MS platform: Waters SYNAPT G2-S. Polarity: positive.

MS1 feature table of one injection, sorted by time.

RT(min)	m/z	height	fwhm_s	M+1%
20.24	570.448	2.9e2	6	-
20.27	240.229	4.8e2	21	-
20.27	403.107	2.8e2	22	-
20.29	721.494	3.5e2	7	-
20.29	332.350	3.3e2	4	-
20.30	681.566	4.3e2	6	-
20.30	357.062	4.2e2	25	-
20.30	352.210	2.8e2	18	-
20.32	402.405	4.6e2	11	-
20.32	224.088	3.0e2	30	-
20.34	430.155	3.7e2	28	-
20.34	726.221	3.5e2	14	-
20.34	361.085	3.0e2	21	-
20.34	361.136	2.9e2	11	-
20.34	512.407	2.9e2	45	-
20.34	556.436	2.8e2	7	-
20.34	180.967	2.8e2	10	-
20.36	297.041	3.1e2	16	-
20.36	639.264	2.9e2	11	-
20.37	387.129	4.1e2	10	-
20.37	286.307	4.0e2	19	-
20.37	124.963	3.2e2	15	-
20.37	751.222	2.9e2	37	-
20.39	613.164	5.1e2	13	-
20.39	803.234	4.7e2	34	-
20.39	332.352	3.1e2	42	-
20.42	393.244	4.1e2	15	-
20.42	614.179	3.2e2	12	-
20.42	365.152	2.9e2	72	-
20.45	782.144	5.6e2	8	-
20.45	261.073	3.4e2	18	-
20.45	129.101	3.3e2	23	-
20.45	302.097	2.7e2	6	-
20.47	666.580	5.0e2	16	-
20.47	336.148	4.1e2	18	-
20.47	403.092	3.9e2	11	-
20.49	408.355	3.5e2	21	-
20.49	346.343	3.0e2	27	-
20.49	658.506	2.8e2	5	-
20.50	632.104	3.2e2	31	-
